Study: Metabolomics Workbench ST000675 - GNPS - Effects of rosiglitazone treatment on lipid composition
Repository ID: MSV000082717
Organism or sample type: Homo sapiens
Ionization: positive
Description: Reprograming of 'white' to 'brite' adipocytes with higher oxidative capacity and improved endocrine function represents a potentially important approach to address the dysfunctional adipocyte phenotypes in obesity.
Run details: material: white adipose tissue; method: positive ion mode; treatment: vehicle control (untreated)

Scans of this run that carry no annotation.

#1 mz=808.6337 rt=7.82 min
```
808.6413  999
511.3662  235
535.3633  218
773.6295  151
575.5051  110
509.3810  76
577.5135  49
791.6395  44
493.3839  28
491.3814  28
```

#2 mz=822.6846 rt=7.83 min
```
822.6771  999
549.4126  367
523.3983  330
577.5202  239
787.6489  162
531.4018  83
505.3878  81
603.5350  68
339.2878  40
211.1326  39
```

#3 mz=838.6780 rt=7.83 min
```
838.6744  999
565.4069  381
577.5222  226
539.3938  183
821.6382  60
803.6310  56
603.5349  45
755.6195  39
787.6514  34
547.3998  30
```

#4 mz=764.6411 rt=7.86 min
```
764.6403  999
579.5353  660
491.3730  302
575.5033  224
467.3757  177
465.3603  169
493.3903  137
747.5995  86
519.4045  36
603.5220  36
```

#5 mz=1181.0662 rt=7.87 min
```
612.5591  999
577.5208  822
551.5036  641
586.5438  242
313.2748  233
339.2905  184
1181.0674  158
595.5327  130
309.2801  36
569.5006  31
```

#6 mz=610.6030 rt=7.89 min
```
575.5053  999
313.2744  497
337.2760  448
339.2917  103
311.2598  99
593.5193  75
355.0717  51
577.5250  42
263.2358  23
565.5700  22
```

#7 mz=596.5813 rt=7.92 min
```
578.5238  999
561.5228  868
338.2777  830
339.2818  664
579.5353  499
311.2585  496
337.2758  464
313.2737  116
314.2790  99
340.2924  85
```

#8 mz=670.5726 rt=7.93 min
```
387.2908  999
670.5798  382
653.5584  189
311.2391  84
266.2869  81
635.5471  67
385.2784  60
635.5729  43
389.3006  38
389.3230  36
```

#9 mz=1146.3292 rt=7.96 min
```
1146.3235  999
355.0705  169
429.0901  129
371.1023  128
1111.2904  109
445.1193  102
341.0177  59
281.0511  44
503.1089  43
651.1360  15
```

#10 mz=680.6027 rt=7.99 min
```
382.3040  999
575.4951  845
381.2964  832
663.4545  796
383.3062  724
603.5302  714
380.2872  552
408.3196  513
663.5523  479
409.3226  410
```

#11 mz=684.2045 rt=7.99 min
```
684.2025  999
429.0877  256
341.0174  202
355.0690  109
221.0824  54
400.9861  48
281.0494  43
267.0006  37
324.9850  25
207.0381  19
```

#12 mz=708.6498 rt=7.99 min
```
708.6415  999
88.1135  431
575.4926  50
465.3491  34
648.4290  29
663.4728  27
626.5423  26
691.4701  23
409.3094  23
593.5108  21
```

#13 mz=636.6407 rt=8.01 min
```
601.5197  999
636.6400  741
337.2744  478
339.2894  433
619.5263  264
59.0639  109
263.2351  43
247.2389  33
527.4982  26
```

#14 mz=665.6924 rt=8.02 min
```
630.5547  999
648.5659  284
368.3254  229
338.2782  194
367.3222  179
366.3099  174
337.2741  174
340.2936  170
339.2909  145
365.3060  135
```

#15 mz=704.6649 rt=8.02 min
```
704.6667  999
489.3897  106
59.0628  65
407.3177  63
520.4418  59
517.4301  59
381.2971  47
687.5423  43
463.3662  40
628.5875  37
```

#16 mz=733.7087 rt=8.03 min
```
733.7069  999
309.2792  946
628.6092  449
88.1133  410
272.1093  350
477.3523  320
310.2802  264
262.2539  142
273.1113  121
476.3437  107
```

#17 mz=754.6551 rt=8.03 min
```
754.6476  999
481.3840  304
719.6273  198
577.5200  192
579.5348  126
455.3637  94
737.6252  85
493.4291  80
313.2779  80
719.6007  73
```

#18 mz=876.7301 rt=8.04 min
```
876.7209  999
841.6887  273
859.7049  145
603.4558  95
577.5184  89
587.4634  68
613.4819  67
547.4803  62
585.4493  48
603.5291  48
```

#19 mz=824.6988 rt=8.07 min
```
491.3714  999
789.6557  628
575.5015  512
467.3732  487
551.4260  189
525.4000  149
577.5162  127
551.4006  111
549.4779  107
465.3570  97
```

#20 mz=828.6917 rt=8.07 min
```
495.3686  999
811.6420  915
531.4034  524
529.3893  397
551.5070  362
333.2432  158
793.6242  157
611.4734  144
467.3518  139
601.5182  138
```

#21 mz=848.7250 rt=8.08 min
```
519.4407  999
797.6643  891
813.6611  735
613.4825  666
533.4217  381
795.6495  295
597.4893  255
830.6851  243
575.4326  205
713.5699  169
```

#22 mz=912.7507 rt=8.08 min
```
912.7471  999
551.5071  155
843.7073  117
587.4692  45
895.7018  37
605.4763  36
467.3749  26
491.3755  24
827.7139  22
894.7341  20
```

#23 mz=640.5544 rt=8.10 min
```
605.5426  999
640.5624  503
340.2945  108
341.3008  99
339.2890  81
367.2855  70
535.4719  65
604.5342  60
381.2991  49
342.3094  48
```

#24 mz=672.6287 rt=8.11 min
```
655.5720  999
387.2922  504
654.6231  314
637.5558  267
313.2556  204
389.3033  148
654.5944  128
262.2547  126
388.3019  125
672.6349  124
```

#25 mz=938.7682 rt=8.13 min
```
938.7659  999
577.5198  188
869.7239  177
613.4810  45
853.7292  37
587.4659  35
631.4948  35
920.7521  33
605.4777  29
493.3877  26
```

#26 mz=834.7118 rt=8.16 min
```
561.4046  999
799.6738  997
535.4031  694
537.3806  428
577.5219  351
575.5034  186
817.6400  174
603.5391  153
519.4402  108
474.3680  95
```

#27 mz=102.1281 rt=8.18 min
```
102.1295  999
60.0483  600
60.0847  152
58.0683  111
74.0985  79
72.0832  20
```

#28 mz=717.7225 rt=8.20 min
```
717.7247  999
88.1133  339
700.5691  137
616.5953  116
630.6298  110
472.3291  101
630.5954  65
682.5941  54
184.0723  53
610.2656  51
```

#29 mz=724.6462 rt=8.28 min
```
88.1134  999
521.4587  666
577.5195  315
605.5510  239
493.4253  173
451.3395  148
425.3227  102
468.3725  95
707.5833  83
423.3124  78
```

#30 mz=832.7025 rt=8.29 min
```
797.6700  999
772.6185  284
815.6680  257
535.4330  186
547.4730  157
519.4440  138
533.4224  128
521.4555  115
545.4610  99
573.4828  96
```
